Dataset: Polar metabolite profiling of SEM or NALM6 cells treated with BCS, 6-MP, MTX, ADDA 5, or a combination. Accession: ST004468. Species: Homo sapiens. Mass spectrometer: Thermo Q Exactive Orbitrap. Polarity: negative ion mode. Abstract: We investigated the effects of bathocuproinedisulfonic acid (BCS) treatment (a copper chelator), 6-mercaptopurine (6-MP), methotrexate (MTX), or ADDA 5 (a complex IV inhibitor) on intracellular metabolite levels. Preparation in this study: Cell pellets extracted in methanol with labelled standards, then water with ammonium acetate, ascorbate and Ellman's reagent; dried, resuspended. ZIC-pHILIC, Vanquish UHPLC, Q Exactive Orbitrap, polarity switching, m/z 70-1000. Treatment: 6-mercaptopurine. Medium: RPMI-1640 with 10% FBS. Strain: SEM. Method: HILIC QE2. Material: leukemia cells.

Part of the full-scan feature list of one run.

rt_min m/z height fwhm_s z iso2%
8.19 377.035 1.9e5 13 - -
8.19 366.073 1.6e5 10 - -
8.19 484.095 1.4e5 13 - -
8.20 133.016 2.1e6 21 - -
8.20 372.073 5.1e5 8 - -
8.20 219.051 3.7e5 18 - -
8.20 121.042 3.7e5 22 - -
8.20 393.079 3.2e5 11 - -
8.20 76.970 2.9e5 66 - -
8.20 170.047 2.2e5 69 - -
8.20 315.034 2.0e5 13 - -
8.20 185.113 2.0e5 21 - -
8.20 275.022 1.5e5 13 - -
8.20 370.063 1.4e5 9 - -
8.22 337.048 1.2e6 12 1 -
8.22 290.099 2.0e5 9 - -
8.22 136.034 1.2e6 4 - -
8.22 109.042 1.1e6 13 - -
8.22 157.063 6.3e5 10 - -
8.22 153.032 3.9e5 13 - -
8.22 156.031 2.1e5 10 - -
8.22 387.066 2.1e5 10 - -
8.22 138.969 1.5e5 21 - -
8.22 116.037 1.5e5 12 - -
8.22 202.049 1.5e5 7 - -
8.22 367.999 1.5e5 12 - -
8.22 192.031 1.4e5 7 - -
8.22 403.111 1.4e5 6 - -
8.22 114.057 1.3e5 7 - -
8.24 353.009 6.3e5 12 - -
8.24 305.024 3.4e5 11 1 -
8.24 351.002 2.2e5 23 - -
8.25 195.052 2.0e6 15 - -
8.25 229.987 9.6e5 3 - -
8.25 308.981 7.2e5 3 - -
8.25 246.062 5.9e5 14 - -
8.25 276.987 5.1e5 4 - -
8.25 396.971 5.1e5 5 - -
8.25 262.018 4.0e5 9 1 -
8.25 328.060 3.8e5 10 - -
